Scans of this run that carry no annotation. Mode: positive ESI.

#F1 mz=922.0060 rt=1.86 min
| mass/charge | height |
| --- | --- |
| 922.0083 | 100 |
| 789.9967 | 43 |
| 677.9702 | 23 |
| 92.0295 | 22 |
| 545.9532 | 20 |
| 229.9187 | 18 |
| 321.9281 | 12 |
| 359.9418 | 10 |
| 211.9270 | 10 |
| 565.9593 | 10 |
| 563.9737 | 8 |
| 303.1476 | 8 |
| 342.9213 | 8 |
| 790.9822 | 7 |

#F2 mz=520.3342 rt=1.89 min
| mass/charge | height |
| --- | --- |
| 89.0594 | 100 |
| 104.1059 | 73 |
| 131.0679 | 59 |
| 105.1103 | 52 |
| 184.0716 | 50 |
| 520.3323 | 47 |
| 180.1059 | 40 |
| 357.1347 | 36 |
| 133.0841 | 34 |
| 134.0877 | 33 |
| 177.1097 | 32 |
| 504.3034 | 30 |
| 221.1355 | 17 |
| 475.1003 | 16 |

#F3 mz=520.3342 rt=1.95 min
| mass/charge | height |
| --- | --- |
| 89.0593 | 100 |
| 177.1102 | 68 |
| 184.0719 | 53 |
| 133.0839 | 48 |
| 503.2993 | 47 |
| 520.3327 | 28 |
| 382.7408 | 17 |
| 211.0577 | 16 |
| 505.3224 | 13 |
| 397.2480 | 12 |
| 441.8048 | 10 |
| 463.1676 | 9 |
| 485.2962 | 7 |
| 337.2692 | 7 |

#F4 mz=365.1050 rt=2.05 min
| mass/charge | height |
| --- | --- |
| 365.1019 | 100 |
| 203.0498 | 43 |
| 185.0411 | 40 |
| 204.0562 | 23 |
| 339.1212 | 23 |
| 303.1977 | 16 |
| 129.1399 | 14 |
| 321.1922 | 13 |
| 248.8840 | 11 |
| 260.1306 | 10 |
| 262.2095 | 10 |
| 278.1279 | 9 |
| 335.2174 | 8 |
| 181.0859 | 7 |

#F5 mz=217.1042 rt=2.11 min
| mass/charge | height |
| --- | --- |
| 134.0612 | 100 |
| 142.0741 | 53 |
| 200.9144 | 21 |
| 149.1228 | 4 |

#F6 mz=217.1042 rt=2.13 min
| mass/charge | height |
| --- | --- |
| 176.8838 | 100 |
| 111.8934 | 58 |
| 174.1030 | 48 |
| 84.9596 | 43 |
| 121.0656 | 37 |
| 55.9342 | 13 |
| 111.9127 | 8 |

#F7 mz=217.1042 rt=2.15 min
| mass/charge | height |
| --- | --- |
| 157.0981 | 100 |
| 217.1017 | 84 |
| 159.1167 | 69 |
| 177.1097 | 54 |
| 148.0843 | 45 |
| 108.0881 | 40 |
| 135.0315 | 37 |
| 176.0917 | 31 |
| 137.0698 | 23 |
| 110.0860 | 4 |

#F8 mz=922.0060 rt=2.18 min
| mass/charge | height |
| --- | --- |
| 922.0037 | 100 |
| 391.1770 | 5 |
| 565.9547 | 4 |
| 677.9836 | 4 |
| 657.9601 | 4 |
| 566.9565 | 2 |

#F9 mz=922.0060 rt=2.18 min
| mass/charge | height |
| --- | --- |
| 922.0081 | 100 |
| 677.9717 | 68 |
| 678.9691 | 38 |
| 249.9267 | 35 |
| 386.9659 | 34 |
| 789.9859 | 32 |
| 545.9631 | 28 |
| 150.9310 | 27 |
| 789.9464 | 25 |
| 565.9609 | 24 |
| 521.9576 | 24 |
| 461.9910 | 23 |
| 769.9811 | 22 |
| 238.9547 | 19 |

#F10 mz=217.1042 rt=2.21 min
| mass/charge | height |
| --- | --- |
| 205.8596 | 100 |
| 204.1114 | 97 |
| 200.0874 | 91 |
| 111.8684 | 89 |
| 142.9069 | 83 |
| 153.1015 | 79 |
| 200.1415 | 68 |
| 149.0843 | 57 |
| 164.0798 | 56 |
| 113.9057 | 53 |
| 173.8784 | 36 |
| 130.9533 | 35 |
| 202.1120 | 33 |
| 84.9592 | 29 |

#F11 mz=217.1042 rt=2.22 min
| mass/charge | height |
| --- | --- |
| 122.0571 | 100 |
| 174.0999 | 80 |
| 119.0592 | 72 |
| 161.0949 | 61 |
| 140.9172 | 60 |
| 162.0851 | 57 |
| 144.9087 | 57 |
| 217.1033 | 51 |
| 127.8635 | 47 |
| 163.0991 | 45 |
| 67.0538 | 37 |
| 150.1036 | 15 |
| 161.1085 | 10 |
| 131.0072 | 6 |

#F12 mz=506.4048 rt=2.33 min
| mass/charge | height |
| --- | --- |
| 506.4049 | 100 |
| 104.1062 | 77 |
| 132.1005 | 8 |
| 73.0263 | 6 |
| 170.9948 | 5 |
| 184.0716 | 5 |
| 463.7248 | 4 |
| 429.1645 | 3 |
| 492.2032 | 3 |
| 374.2527 | 3 |
| 86.0939 | 3 |

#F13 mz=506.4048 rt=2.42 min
| mass/charge | height |
| --- | --- |
| 506.4045 | 100 |
| 104.1060 | 16 |
| 60.0801 | 6 |
| 430.1641 | 5 |
| 429.1683 | 5 |
| 471.4133 | 4 |
| 132.1003 | 4 |
| 184.0724 | 3 |
| 429.3213 | 1 |
| 490.3387 | 1 |

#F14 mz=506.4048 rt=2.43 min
| mass/charge | height |
| --- | --- |
| 506.4048 | 100 |
| 104.1063 | 42 |
| 429.1697 | 13 |
| 331.0518 | 8 |
| 132.0994 | 6 |
| 491.7717 | 6 |
| 184.0728 | 5 |
| 402.7953 | 5 |
| 218.9602 | 5 |
| 209.1168 | 3 |

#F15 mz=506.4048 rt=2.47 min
| mass/charge | height |
| --- | --- |
| 506.4040 | 100 |
| 104.1064 | 62 |
| 429.1739 | 22 |
| 184.0713 | 19 |
| 378.0245 | 18 |
| 448.0477 | 15 |
| 442.2271 | 14 |
| 471.7403 | 13 |
| 460.8125 | 13 |
| 473.2595 | 10 |
| 448.7756 | 7 |
| 491.7181 | 6 |
| 435.7903 | 4 |
| 406.3336 | 4 |

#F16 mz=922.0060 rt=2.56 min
| mass/charge | height |
| --- | --- |
| 922.0043 | 100 |
| 677.9703 | 60 |
| 789.9833 | 42 |
| 250.9148 | 21 |
| 565.9731 | 18 |
| 248.9105 | 13 |
| 431.9351 | 11 |
| 297.9593 | 10 |
| 259.9404 | 9 |
| 521.9562 | 9 |
| 331.9687 | 9 |
| 678.7473 | 8 |
| 270.2738 | 7 |
| 148.1176 | 7 |

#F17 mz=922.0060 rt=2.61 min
| mass/charge | height |
| --- | --- |
| 922.0104 | 100 |
| 857.8729 | 7 |
| 878.0458 | 5 |
| 824.9583 | 2 |
| 788.5594 | 2 |
| 675.9978 | 2 |
| 864.0510 | 1 |
| 721.9086 | 1 |
| 721.1339 | 1 |

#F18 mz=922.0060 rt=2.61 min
| mass/charge | height |
| --- | --- |
| 922.0101 | 100 |
| 789.9829 | 12 |
| 567.9436 | 7 |
| 307.1124 | 6 |
| 886.0082 | 5 |
| 432.1048 | 1 |

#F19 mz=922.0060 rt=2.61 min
| mass/charge | height |
| --- | --- |
| 922.0087 | 100 |
| 789.9899 | 57 |
| 229.9224 | 38 |
| 677.9808 | 24 |
| 433.1386 | 17 |
| 482.9804 | 15 |
| 473.9563 | 12 |
| 350.9690 | 11 |
| 505.1151 | 11 |
| 565.9578 | 9 |
| 149.9466 | 9 |
| 245.9355 | 9 |
| 494.9503 | 9 |
| 454.9276 | 8 |

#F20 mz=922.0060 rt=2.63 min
| mass/charge | height |
| --- | --- |
| 922.0045 | 100 |
| 139.9863 | 13 |
| 864.7434 | 2 |
| 831.7517 | 2 |
| 175.8139 | 2 |
| 787.5546 | 1 |

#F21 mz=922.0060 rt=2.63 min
| mass/charge | height |
| --- | --- |
| 922.0049 | 100 |
| 536.3062 | 13 |
| 259.9416 | 9 |
| 236.9642 | 6 |
| 789.9852 | 5 |
| 740.4792 | 4 |
| 323.4005 | 4 |
| 784.5149 | 3 |
| 831.1990 | 2 |
| 747.9506 | 1 |
| 785.5567 | 1 |

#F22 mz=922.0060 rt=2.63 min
| mass/charge | height |
| --- | --- |
| 922.0088 | 100 |
| 789.9875 | 46 |
| 453.9434 | 28 |
| 64.9779 | 23 |
| 677.9768 | 15 |
| 565.9642 | 14 |
| 359.9422 | 13 |
| 790.9950 | 13 |
| 108.9639 | 10 |
| 658.9587 | 8 |
| 769.9833 | 8 |
| 675.9808 | 7 |
| 627.9823 | 5 |
| 270.2767 | 5 |

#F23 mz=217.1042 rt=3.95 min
| mass/charge | height |
| --- | --- |
| 55.9344 | 100 |
| 160.9083 | 79 |
| 94.0401 | 66 |
| 56.9660 | 54 |
| 70.9812 | 41 |
| 132.9005 | 38 |
| 119.0415 | 34 |
| 91.0522 | 27 |

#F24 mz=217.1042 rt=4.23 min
| mass/charge | height |
| --- | --- |
| 68.0488 | 100 |
| 72.9363 | 76 |
| 79.0353 | 75 |
| 118.0711 | 75 |
| 90.9253 | 39 |
| 68.0365 | 38 |
| 57.9357 | 20 |
| 118.9202 | 16 |
| 79.0874 | 15 |
| 92.0336 | 15 |
| 68.0773 | 5 |

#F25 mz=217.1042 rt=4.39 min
| mass/charge | height |
| --- | --- |
| 97.0761 | 100 |
| 157.8963 | 99 |
| 136.0869 | 77 |
| 175.1456 | 75 |
| 159.0885 | 73 |
| 135.0531 | 72 |
| 217.1025 | 52 |
| 190.8697 | 38 |
| 175.1202 | 36 |
| 129.8839 | 20 |
| 120.0424 | 11 |
| 109.0626 | 10 |
| 136.0545 | 9 |
| 161.0596 | 7 |

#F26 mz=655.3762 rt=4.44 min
| mass/charge | height |
| --- | --- |
| 655.3754 | 100 |
| 257.1485 | 5 |
| 496.2824 | 5 |
| 133.0871 | 4 |
| 470.9803 | 4 |
| 360.9726 | 3 |
| 550.3452 | 2 |
| 405.2392 | 2 |
| 221.0937 | 2 |
| 358.9756 | 2 |
| 367.2232 | 2 |
| 473.2545 | 2 |
| 563.3072 | 1 |
| 383.2236 | 1 |

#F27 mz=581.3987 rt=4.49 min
| mass/charge | height |
| --- | --- |
| 109.1001 | 100 |
| 147.0793 | 22 |
| 581.4047 | 20 |
| 199.1474 | 19 |
| 133.0848 | 18 |
| 312.1854 | 17 |
| 160.0869 | 17 |
| 329.2201 | 17 |
| 321.1853 | 16 |
| 107.0833 | 16 |
| 285.2125 | 15 |
| 123.1110 | 15 |
| 119.0848 | 14 |
| 285.1652 | 14 |

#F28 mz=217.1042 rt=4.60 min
| mass/charge | height |
| --- | --- |
| 77.0386 | 100 |
| 84.9592 | 52 |
| 68.9356 | 41 |
| 157.0731 | 40 |
| 60.9853 | 39 |
| 92.0555 | 16 |
| 189.0706 | 14 |

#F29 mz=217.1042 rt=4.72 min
| mass/charge | height |
| --- | --- |
| 160.0827 | 100 |
| 104.0474 | 95 |
| 134.0973 | 90 |
| 69.9501 | 68 |
| 162.0889 | 56 |
| 108.0273 | 53 |
| 78.0314 | 50 |
| 160.0569 | 50 |
| 109.0797 | 22 |
| 60.9575 | 18 |
| 106.0498 | 7 |

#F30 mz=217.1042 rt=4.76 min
| mass/charge | height |
| --- | --- |
| 179.1016 | 100 |
| 161.0814 | 45 |
| 125.0691 | 45 |
| 134.0922 | 29 |
| 162.0371 | 28 |
| 102.0907 | 23 |
| 217.1036 | 20 |
| 161.1062 | 15 |
| 100.0744 | 12 |

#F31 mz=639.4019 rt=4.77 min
| mass/charge | height |
| --- | --- |
| 195.0583 | 100 |
| 561.2458 | 95 |
| 184.0724 | 72 |
| 208.0703 | 58 |
| 525.2900 | 46 |
| 243.1169 | 45 |
| 209.0741 | 41 |
| 95.0852 | 34 |
| 231.0995 | 19 |
| 332.2086 | 10 |
| 449.2910 | 8 |
| 562.2440 | 7 |

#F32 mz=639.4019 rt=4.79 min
| mass/charge | height |
| --- | --- |
| 639.4018 | 100 |
| 561.2484 | 9 |
| 87.0414 | 6 |
| 329.1823 | 6 |
| 622.3866 | 5 |
| 485.2944 | 4 |
| 57.0712 | 3 |
| 467.2861 | 3 |
| 481.3089 | 3 |
| 246.1222 | 2 |
| 497.1441 | 2 |
| 574.6313 | 2 |
| 486.3001 | 2 |
| 133.0876 | 2 |

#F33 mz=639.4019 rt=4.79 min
| mass/charge | height |
| --- | --- |
| 132.0124 | 100 |
| 84.0813 | 99 |
| 236.0924 | 85 |
| 561.2518 | 82 |
| 191.0293 | 77 |
| 164.9166 | 68 |
| 420.2188 | 57 |
| 361.2374 | 47 |
| 240.2657 | 38 |
| 237.0648 | 28 |
| 206.1168 | 27 |
| 404.9239 | 19 |
| 562.2685 | 9 |
| 148.0081 | 9 |

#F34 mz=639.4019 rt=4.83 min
| mass/charge | height |
| --- | --- |
| 639.4016 | 100 |
| 621.3848 | 5 |
| 622.3900 | 4 |
| 439.2562 | 3 |
| 517.8318 | 3 |
| 159.0274 | 2 |
| 196.0545 | 2 |
| 485.3006 | 2 |
| 301.2704 | 2 |
| 277.1568 | 2 |
| 573.1594 | 2 |
| 210.1145 | 2 |
| 421.2449 | 1 |
| 562.2524 | 1 |

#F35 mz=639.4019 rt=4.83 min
| mass/charge | height |
| --- | --- |
| 621.3920 | 100 |
| 136.0800 | 63 |
| 133.0842 | 57 |
| 467.2948 | 57 |
| 604.3752 | 51 |
| 639.4010 | 48 |
| 517.2617 | 42 |
| 561.2498 | 37 |
| 113.0622 | 34 |
| 165.0883 | 32 |
| 330.2418 | 29 |
| 529.3214 | 27 |
| 622.3959 | 26 |
| 209.1284 | 22 |

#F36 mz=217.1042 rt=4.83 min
| mass/charge | height |
| --- | --- |
| 217.1027 | 100 |
| 173.1054 | 41 |
| 134.9146 | 35 |
| 205.1216 | 29 |
| 179.1519 | 25 |
| 179.1159 | 25 |
| 186.2095 | 20 |
| 202.1464 | 6 |

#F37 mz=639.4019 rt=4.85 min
| mass/charge | height |
| --- | --- |
| 561.2499 | 100 |
| 105.0689 | 92 |
| 81.0710 | 66 |
| 243.1169 | 33 |
| 125.0699 | 31 |
| 347.1989 | 25 |
| 189.0366 | 20 |
| 83.0831 | 18 |
| 373.6930 | 18 |
| 292.1841 | 16 |
| 203.0870 | 16 |
| 164.0685 | 14 |
| 221.0729 | 14 |
| 349.0490 | 12 |

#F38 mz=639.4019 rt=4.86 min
| mass/charge | height |
| --- | --- |
| 639.4009 | 100 |
| 622.3914 | 3 |
| 621.3962 | 3 |
| 101.0583 | 2 |
| 237.1237 | 2 |
| 186.0964 | 2 |
| 177.0846 | 2 |
| 486.3014 | 2 |
| 547.3293 | 1 |
| 302.1508 | 1 |
| 623.4277 | 1 |
| 620.7808 | 1 |
| 485.3128 | 1 |
| 89.0570 | 1 |

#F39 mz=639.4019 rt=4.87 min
| mass/charge | height |
| --- | --- |
| 133.1013 | 100 |
| 131.0866 | 85 |
| 439.2565 | 76 |
| 88.0464 | 50 |
| 169.1023 | 48 |
| 562.2515 | 44 |
| 89.0581 | 41 |
| 193.0475 | 33 |
| 523.2598 | 33 |
| 561.2495 | 30 |
| 71.0843 | 22 |
| 239.0806 | 16 |
| 439.3148 | 10 |
| 169.1185 | 9 |

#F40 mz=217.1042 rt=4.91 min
| mass/charge | height |
| --- | --- |
| 217.1026 | 100 |
| 102.0536 | 63 |
| 55.0535 | 54 |
| 176.0895 | 43 |
| 136.0838 | 39 |
| 176.9624 | 29 |
| 178.1335 | 28 |
| 149.0798 | 25 |
| 109.0773 | 25 |
| 134.0714 | 21 |
| 70.0662 | 18 |
| 118.0719 | 13 |
| 200.1165 | 6 |
| 160.0821 | 3 |

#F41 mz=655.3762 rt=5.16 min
| mass/charge | height |
| --- | --- |
| 655.3731 | 100 |
| 459.2807 | 12 |
| 296.1926 | 10 |
| 124.0811 | 8 |
| 592.2318 | 5 |
| 265.1655 | 5 |
| 628.5870 | 5 |
| 177.1170 | 4 |
| 417.2392 | 4 |
| 448.2917 | 3 |
| 352.2050 | 3 |
| 639.0182 | 3 |
| 362.9685 | 2 |
| 251.1665 | 2 |

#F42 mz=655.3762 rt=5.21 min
| mass/charge | height |
| --- | --- |
| 655.3757 | 100 |
| 133.0838 | 9 |
| 221.1394 | 8 |
| 89.0575 | 7 |
| 502.2917 | 6 |
| 119.0870 | 5 |
| 547.3320 | 5 |
| 578.0684 | 3 |
| 73.0663 | 3 |
| 181.0607 | 3 |
| 637.3906 | 3 |
| 298.3045 | 3 |
| 495.8100 | 3 |
| 459.2759 | 3 |

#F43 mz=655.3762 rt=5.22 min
| mass/charge | height |
| --- | --- |
| 270.2786 | 100 |
| 73.0300 | 77 |
| 599.2548 | 76 |
| 104.1082 | 67 |
| 88.0379 | 59 |
| 577.2219 | 42 |
| 175.0169 | 40 |
| 211.9622 | 35 |
| 133.0840 | 35 |
| 543.1896 | 32 |
| 361.9752 | 31 |
| 358.9755 | 28 |
| 449.0627 | 21 |
| 93.0680 | 20 |

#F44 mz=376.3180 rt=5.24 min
| mass/charge | height |
| --- | --- |
| 94.0734 | 100 |
| 208.1435 | 85 |
| 67.0552 | 85 |
| 144.9595 | 81 |
| 57.0697 | 74 |
| 145.0993 | 60 |
| 118.9698 | 56 |
| 222.1391 | 54 |
| 283.2644 | 44 |
| 195.0896 | 31 |
| 135.0795 | 30 |
| 302.1866 | 20 |
| 205.1024 | 19 |
| 100.0723 | 15 |

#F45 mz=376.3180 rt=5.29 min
| mass/charge | height |
| --- | --- |
| 376.3181 | 100 |
| 73.0296 | 12 |
| 89.0572 | 8 |
| 301.1751 | 7 |
| 347.2460 | 7 |
| 257.1744 | 7 |
| 146.1150 | 6 |
| 360.2290 | 6 |
| 292.7854 | 6 |
| 227.2027 | 4 |
| 287.1652 | 3 |

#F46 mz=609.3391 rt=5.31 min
| mass/charge | height |
| --- | --- |
| 609.3383 | 100 |
| 89.0585 | 2 |
| 72.0893 | 2 |
| 462.1997 | 2 |
| 420.3625 | 2 |
| 229.1288 | 1 |
| 84.0811 | 1 |
| 150.9316 | 1 |
| 270.2820 | 1 |
| 67.0557 | 1 |
| 373.2007 | 1 |

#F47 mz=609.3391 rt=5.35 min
| mass/charge | height |
| --- | --- |
| 609.3402 | 100 |
| 536.2092 | 1 |
| 347.1819 | 1 |
| 184.0725 | 1 |
| 551.1829 | 1 |
| 173.1294 | 1 |
| 119.0834 | 1 |
| 581.0507 | 1 |
| 343.1342 | 1 |
| 506.1864 | 1 |
| 253.9482 | 1 |
| 443.0779 | 1 |
| 185.9724 | 1 |
| 73.0297 | 1 |

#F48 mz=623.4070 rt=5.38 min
| mass/charge | height |
| --- | --- |
| 623.4033 | 100 |
| 270.2775 | 78 |
| 298.3064 | 75 |
| 605.3929 | 41 |
| 587.3801 | 36 |
| 485.2908 | 35 |
| 176.1168 | 31 |
| 121.1004 | 30 |
| 133.0995 | 27 |
| 283.1657 | 26 |
| 312.1694 | 24 |
| 550.3307 | 21 |
| 333.1682 | 21 |
| 157.0657 | 21 |

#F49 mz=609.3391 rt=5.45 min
| mass/charge | height |
| --- | --- |
| 609.3350 | 100 |
| 144.0101 | 23 |
| 73.0639 | 22 |
| 89.0582 | 22 |
| 447.5484 | 12 |
| 177.1086 | 9 |
| 260.8374 | 9 |
| 250.9915 | 9 |
| 397.9854 | 8 |
| 364.0014 | 8 |
| 374.1960 | 5 |
| 469.2556 | 5 |
| 551.2893 | 5 |
| 170.0957 | 4 |

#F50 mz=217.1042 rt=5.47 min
| mass/charge | height |
| --- | --- |
| 84.0815 | 100 |
| 176.0667 | 96 |
| 146.0695 | 69 |
| 91.0521 | 45 |
| 186.0975 | 44 |
| 131.0470 | 42 |
| 133.0637 | 32 |
| 147.0796 | 25 |
| 55.9349 | 20 |

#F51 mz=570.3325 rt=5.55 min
| mass/charge | height |
| --- | --- |
| 178.0757 | 100 |
| 119.0869 | 93 |
| 79.0540 | 83 |
| 211.1450 | 78 |
| 131.0862 | 67 |
| 167.0820 | 64 |
| 130.0773 | 62 |
| 87.0449 | 61 |
| 94.0362 | 58 |
| 207.1126 | 58 |
| 217.1019 | 58 |
| 129.0701 | 56 |
| 58.0416 | 54 |
| 245.1296 | 54 |

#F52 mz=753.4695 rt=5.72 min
| mass/charge | height |
| --- | --- |
| 753.4692 | 100 |
| 184.0721 | 20 |
| 637.3857 | 12 |
| 151.1102 | 11 |
| 392.2859 | 9 |
| 724.5517 | 7 |
| 285.1858 | 6 |
| 109.1015 | 6 |
| 197.0998 | 6 |
| 239.1398 | 6 |
| 311.1580 | 6 |
| 183.1185 | 5 |
| 186.1009 | 5 |
| 737.4078 | 4 |

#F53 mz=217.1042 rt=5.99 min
| mass/charge | height |
| --- | --- |
| 217.1037 | 100 |
| 107.0693 | 88 |
| 55.9351 | 87 |
| 170.9492 | 62 |
| 125.0678 | 62 |
| 133.0759 | 57 |
| 88.0779 | 49 |
| 179.0719 | 45 |
| 178.1151 | 42 |
| 177.1146 | 36 |
| 200.1086 | 23 |
| 191.1256 | 10 |
| 107.1051 | 4 |

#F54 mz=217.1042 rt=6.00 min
| mass/charge | height |
| --- | --- |
| 67.0528 | 100 |
| 67.9332 | 83 |
| 92.0484 | 81 |
| 91.0545 | 25 |

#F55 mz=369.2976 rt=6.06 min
| mass/charge | height |
| --- | --- |
| 369.2975 | 100 |
| 133.0854 | 17 |
| 312.1049 | 5 |
| 73.0455 | 4 |
| 238.8553 | 4 |
| 74.0319 | 4 |
| 294.0463 | 3 |
| 89.0564 | 3 |
| 355.1726 | 3 |
| 225.0541 | 3 |
| 131.0692 | 2 |
| 266.9958 | 2 |
| 354.2285 | 2 |
| 294.2429 | 2 |

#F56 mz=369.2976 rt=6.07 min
| mass/charge | height |
| --- | --- |
| 185.0417 | 100 |
| 57.0690 | 61 |
| 151.1114 | 60 |
| 171.1154 | 48 |
| 91.0533 | 42 |
| 294.0510 | 38 |
| 216.1766 | 36 |
| 72.0804 | 32 |

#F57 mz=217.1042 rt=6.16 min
| mass/charge | height |
| --- | --- |
| 217.1055 | 100 |
| 171.0915 | 51 |
| 123.0891 | 19 |
| 148.0758 | 13 |
| 201.1677 | 12 |
| 138.0765 | 7 |

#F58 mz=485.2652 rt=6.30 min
| mass/charge | height |
| --- | --- |
| 485.2659 | 100 |
| 133.0843 | 7 |
| 184.1339 | 6 |
| 110.1071 | 6 |
| 131.0668 | 5 |
| 275.1501 | 3 |
| 461.2282 | 3 |
| 309.2476 | 1 |
| 421.1021 | 1 |
| 430.8878 | 1 |

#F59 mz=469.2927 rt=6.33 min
| mass/charge | height |
| --- | --- |
| 343.2215 | 100 |
| 469.2872 | 36 |
| 85.0270 | 29 |
| 170.1172 | 11 |
| 163.1475 | 11 |
| 251.0531 | 8 |
| 283.2660 | 8 |
| 288.1884 | 4 |

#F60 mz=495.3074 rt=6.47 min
| mass/charge | height |
| --- | --- |
| 369.2389 | 100 |
| 370.2429 | 39 |
| 71.0880 | 22 |
| 84.0885 | 22 |
| 69.0685 | 22 |
| 99.0415 | 21 |
| 495.3063 | 17 |
| 231.9993 | 17 |
| 375.1985 | 16 |
| 111.0425 | 14 |
| 371.2386 | 14 |
| 376.2011 | 12 |
| 98.9846 | 11 |
| 283.1102 | 11 |

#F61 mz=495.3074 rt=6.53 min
| mass/charge | height |
| --- | --- |
| 495.3077 | 100 |
| 369.2375 | 10 |
| 370.2414 | 7 |
| 283.1796 | 6 |
| 133.0830 | 4 |
| 237.1111 | 3 |
| 200.1124 | 3 |
| 371.2491 | 2 |
| 370.0787 | 2 |
| 462.3912 | 2 |
| 477.9889 | 1 |
| 91.0545 | 1 |
| 479.2774 | 1 |
| 418.0763 | 1 |

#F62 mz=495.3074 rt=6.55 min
| mass/charge | height |
| --- | --- |
| 369.2413 | 100 |
| 437.2348 | 42 |
| 174.1259 | 42 |
| 105.1088 | 41 |
| 75.0424 | 39 |
| 331.1782 | 39 |
| 95.0837 | 32 |
| 241.1327 | 29 |
| 276.2471 | 26 |
| 438.2388 | 22 |
| 370.2072 | 21 |
| 71.0837 | 19 |
| 143.0615 | 18 |
| 69.0707 | 17 |

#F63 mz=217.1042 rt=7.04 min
| mass/charge | height |
| --- | --- |
| 161.0824 | 100 |
| 84.9596 | 100 |
| 57.0685 | 99 |
| 55.0530 | 99 |
| 160.0868 | 88 |
| 120.0808 | 71 |
| 120.0539 | 69 |
| 163.1096 | 29 |
| 77.0366 | 4 |
| 161.1082 | 4 |

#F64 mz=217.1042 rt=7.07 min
| mass/charge | height |
| --- | --- |
| 200.1415 | 100 |
| 71.0487 | 84 |
| 179.1134 | 58 |
| 176.1175 | 56 |
| 148.0891 | 46 |
| 161.0715 | 32 |
| 162.0710 | 26 |
| 201.8839 | 4 |

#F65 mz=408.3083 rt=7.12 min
| mass/charge | height |
| --- | --- |
| 81.0185 | 100 |
| 250.1766 | 44 |
| 94.0263 | 30 |
| 221.1736 | 23 |
| 266.1714 | 21 |
| 95.0326 | 18 |
| 251.1812 | 13 |
| 206.1507 | 13 |
| 192.1326 | 13 |
| 164.1030 | 12 |
| 89.0596 | 11 |
| 137.0790 | 10 |
| 150.0883 | 9 |
| 248.1595 | 8 |

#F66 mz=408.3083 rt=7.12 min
| mass/charge | height |
| --- | --- |
| 187.0354 | 100 |
| 121.0650 | 86 |
| 91.0513 | 85 |
| 183.0654 | 83 |
| 52.9990 | 62 |
| 102.0903 | 59 |
| 217.9340 | 55 |
| 144.0901 | 51 |
| 152.0620 | 49 |
| 177.0775 | 46 |
| 184.0319 | 46 |
| 252.9720 | 40 |
| 98.9830 | 35 |
| 81.0180 | 33 |

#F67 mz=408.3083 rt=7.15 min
| mass/charge | height |
| --- | --- |
| 81.0185 | 100 |
| 250.1768 | 93 |
| 178.1205 | 32 |
| 94.0267 | 30 |
| 221.1749 | 16 |
| 123.0620 | 12 |
| 266.1702 | 11 |
| 137.0804 | 11 |
| 122.0560 | 10 |
| 251.1794 | 10 |
| 192.1345 | 9 |
| 206.1521 | 9 |
| 136.0712 | 9 |
| 108.0414 | 8 |

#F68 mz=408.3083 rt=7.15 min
| mass/charge | height |
| --- | --- |
| 91.0552 | 100 |
| 312.2675 | 97 |
| 122.0541 | 91 |
| 81.0155 | 84 |
| 69.0685 | 60 |
| 94.0252 | 56 |
| 93.0635 | 35 |
| 67.0029 | 26 |
| 91.0772 | 4 |

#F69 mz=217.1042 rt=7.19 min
| mass/charge | height |
| --- | --- |
| 132.0533 | 100 |
| 93.0688 | 95 |
| 70.0638 | 93 |
| 147.0881 | 90 |
| 138.0682 | 84 |
| 187.0725 | 73 |
| 202.1189 | 50 |
| 96.0541 | 48 |
| 96.9263 | 38 |
| 68.9812 | 37 |
| 162.0888 | 31 |
| 121.9498 | 22 |
| 133.0880 | 22 |

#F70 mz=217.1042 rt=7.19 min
| mass/charge | height |
| --- | --- |
| 95.0594 | 100 |
| 65.0368 | 96 |
| 118.0490 | 82 |
| 115.0512 | 53 |
| 129.0656 | 51 |

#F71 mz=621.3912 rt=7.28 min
| mass/charge | height |
| --- | --- |
| 621.3912 | 100 |
| 133.0843 | 9 |
| 563.3434 | 8 |
| 564.3481 | 5 |
| 156.1373 | 4 |
| 529.3321 | 4 |
| 270.2785 | 4 |
| 185.1532 | 3 |
| 240.2423 | 3 |
| 546.3491 | 2 |
| 605.3259 | 2 |
| 184.0709 | 1 |
| 265.1949 | 1 |
| 389.1603 | 1 |

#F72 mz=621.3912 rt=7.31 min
| mass/charge | height |
| --- | --- |
| 621.3904 | 100 |
| 563.3438 | 6 |
| 177.1113 | 4 |
| 566.4130 | 3 |
| 311.1683 | 3 |
| 133.0848 | 3 |
| 467.3295 | 2 |
| 467.2899 | 2 |
| 104.0391 | 2 |
| 399.3229 | 2 |
| 301.2018 | 2 |
| 381.3069 | 2 |
| 147.0659 | 2 |
| 223.1561 | 2 |

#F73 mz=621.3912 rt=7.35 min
| mass/charge | height |
| --- | --- |
| 621.3917 | 100 |
| 529.3289 | 5 |
| 467.2927 | 4 |
| 530.3303 | 3 |
| 468.3009 | 2 |
| 177.0912 | 2 |
| 368.2010 | 1 |
| 298.3102 | 1 |
| 345.2227 | 1 |
| 425.3021 | 1 |
| 168.0637 | 1 |
| 478.3267 | 1 |
| 381.3034 | 1 |
| 177.1281 | 1 |

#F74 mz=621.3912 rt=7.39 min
| mass/charge | height |
| --- | --- |
| 621.3925 | 100 |
| 529.3267 | 3 |
| 530.3298 | 2 |
| 605.3345 | 1 |
| 463.2779 | 1 |

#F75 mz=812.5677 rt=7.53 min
| mass/charge | height |
| --- | --- |
| 753.4746 | 100 |
| 86.0957 | 90 |
| 754.4863 | 67 |
| 184.0724 | 64 |
| 755.4985 | 54 |
| 125.0008 | 38 |
| 131.0866 | 33 |
| 185.0779 | 32 |
| 757.4769 | 31 |
| 756.4993 | 28 |
| 146.9825 | 24 |
| 631.5176 | 22 |
| 744.5477 | 21 |
| 624.3516 | 20 |

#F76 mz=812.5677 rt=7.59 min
| mass/charge | height |
| --- | --- |
| 184.0725 | 100 |
| 753.4799 | 97 |
| 755.4966 | 64 |
| 754.4815 | 44 |
| 629.4844 | 42 |
| 85.1001 | 34 |
| 86.0962 | 33 |
| 391.2262 | 33 |
| 99.1137 | 26 |
| 323.1398 | 26 |
| 756.5174 | 20 |
| 754.5742 | 11 |
| 157.0824 | 10 |
| 757.5045 | 10 |

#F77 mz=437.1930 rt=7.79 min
| mass/charge | height |
| --- | --- |
| 437.1923 | 100 |
| 133.0847 | 13 |
| 270.2961 | 8 |
| 118.0472 | 8 |
| 89.0594 | 7 |
| 184.0757 | 7 |
| 421.1801 | 6 |
| 368.1843 | 4 |
| 422.2510 | 2 |
| 357.0916 | 2 |
| 138.0750 | 2 |
| 227.2117 | 2 |
| 422.3707 | 2 |
| 239.1451 | 2 |

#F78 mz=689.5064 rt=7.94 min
| mass/charge | height |
| --- | --- |
| 689.5070 | 100 |
| 184.0736 | 17 |
| 478.3086 | 6 |
| 58.0713 | 6 |
| 403.2922 | 6 |
| 133.0833 | 5 |
| 316.2796 | 4 |
| 630.4184 | 4 |
| 360.2930 | 4 |
| 321.2071 | 4 |
| 136.0347 | 4 |
| 497.4696 | 4 |
| 514.4797 | 3 |
| 259.1301 | 3 |

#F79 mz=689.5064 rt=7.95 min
| mass/charge | height |
| --- | --- |
| 403.2916 | 100 |
| 689.5053 | 51 |
| 404.2948 | 27 |
| 184.0730 | 19 |
| 136.0384 | 6 |
| 68.0618 | 6 |
| 57.0702 | 6 |
| 352.2432 | 6 |
| 237.1827 | 5 |
| 496.4804 | 4 |

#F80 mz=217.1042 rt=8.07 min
| mass/charge | height |
| --- | --- |
| 84.0754 | 100 |
| 97.0755 | 48 |
| 117.0662 | 28 |

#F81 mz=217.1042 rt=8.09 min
| mass/charge | height |
| --- | --- |
| 217.1030 | 100 |
| 94.0669 | 44 |
| 158.1065 | 44 |
| 87.0412 | 36 |
| 62.9808 | 28 |
| 157.1021 | 27 |
| 158.0837 | 21 |
| 202.1224 | 20 |
| 177.1050 | 14 |
| 59.0624 | 10 |
| 143.0857 | 9 |
| 158.1752 | 2 |

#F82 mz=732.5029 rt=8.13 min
| mass/charge | height |
| --- | --- |
| 732.5001 | 100 |
| 184.0729 | 52 |
| 86.0967 | 5 |
| 320.2577 | 5 |
| 104.1055 | 3 |
| 107.0835 | 2 |
| 124.9994 | 2 |
| 185.0761 | 2 |

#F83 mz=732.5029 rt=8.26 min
| mass/charge | height |
| --- | --- |
| 732.5029 | 100 |
| 184.0729 | 6 |
| 215.1790 | 1 |
| 443.0488 | 1 |
| 185.0785 | 1 |
| 100.1132 | 1 |

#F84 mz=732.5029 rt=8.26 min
| mass/charge | height |
| --- | --- |
| 732.5023 | 100 |
| 184.0725 | 19 |
| 320.2544 | 7 |
| 478.2757 | 3 |
| 185.0417 | 2 |
| 185.0757 | 2 |
| 113.0205 | 2 |
| 479.2794 | 2 |
| 552.4336 | 2 |
| 202.0439 | 1 |
| 112.0110 | 1 |
| 321.2588 | 1 |
| 186.0807 | 1 |
| 71.0849 | 1 |

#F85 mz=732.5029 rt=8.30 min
| mass/charge | height |
| --- | --- |
| 732.5002 | 100 |
| 184.0729 | 45 |
| 84.0176 | 3 |
| 117.1052 | 3 |
| 653.4110 | 2 |
| 681.8205 | 2 |

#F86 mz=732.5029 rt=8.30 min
| mass/charge | height |
| --- | --- |
| 184.0731 | 100 |
| 732.5009 | 61 |

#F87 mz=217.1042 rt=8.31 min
| mass/charge | height |
| --- | --- |
| 202.1462 | 100 |
| 177.0993 | 86 |
| 106.0872 | 73 |
| 160.0841 | 72 |
| 150.0784 | 61 |
| 173.1059 | 61 |
| 138.0369 | 57 |
| 192.1461 | 56 |
| 88.0780 | 34 |
| 176.1163 | 32 |
| 97.1002 | 23 |
| 184.1241 | 21 |
| 137.0779 | 17 |
| 147.0036 | 11 |

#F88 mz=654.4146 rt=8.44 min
| mass/charge | height |
| --- | --- |
| 175.1457 | 100 |
| 269.1874 | 78 |
| 566.4134 | 76 |
| 105.0690 | 76 |
| 195.1156 | 69 |
| 167.1047 | 67 |
| 583.4052 | 64 |
| 284.2119 | 63 |
| 83.0850 | 53 |
| 121.0978 | 52 |
| 197.1301 | 50 |
| 192.1462 | 50 |
| 183.1153 | 49 |
| 145.0978 | 48 |

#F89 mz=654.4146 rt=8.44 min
| mass/charge | height |
| --- | --- |
| 69.0693 | 100 |
| 147.1155 | 99 |
| 119.0846 | 89 |
| 81.0713 | 83 |
| 196.1228 | 75 |
| 135.1151 | 64 |
| 223.1461 | 63 |
| 109.1004 | 59 |
| 249.1631 | 59 |
| 234.1396 | 59 |
| 145.0991 | 57 |
| 386.2542 | 57 |
| 232.1223 | 56 |
| 268.1759 | 54 |

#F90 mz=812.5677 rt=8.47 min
| mass/charge | height |
| --- | --- |
| 812.5577 | 100 |
| 755.4988 | 79 |
| 753.5256 | 49 |
| 184.0717 | 45 |
| 753.4825 | 34 |
| 754.5314 | 24 |
| 754.4805 | 19 |
| 756.5041 | 13 |
| 629.4885 | 11 |
| 86.0967 | 11 |
| 757.5090 | 10 |
| 586.8654 | 9 |
| 146.9794 | 9 |
| 69.0709 | 8 |

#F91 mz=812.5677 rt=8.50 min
| mass/charge | height |
| --- | --- |
| 812.5577 | 100 |
| 753.5251 | 93 |
| 755.4983 | 55 |
| 753.4846 | 43 |
| 754.5312 | 38 |
| 756.5004 | 37 |
| 86.0965 | 34 |
| 184.0714 | 25 |
| 757.5111 | 16 |
| 754.4828 | 13 |
| 755.4618 | 8 |
| 794.5639 | 7 |
| 69.0685 | 7 |
| 629.4839 | 7 |

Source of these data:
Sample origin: Tunicata
MS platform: 6545 Q-TOF LC/MS
Preparation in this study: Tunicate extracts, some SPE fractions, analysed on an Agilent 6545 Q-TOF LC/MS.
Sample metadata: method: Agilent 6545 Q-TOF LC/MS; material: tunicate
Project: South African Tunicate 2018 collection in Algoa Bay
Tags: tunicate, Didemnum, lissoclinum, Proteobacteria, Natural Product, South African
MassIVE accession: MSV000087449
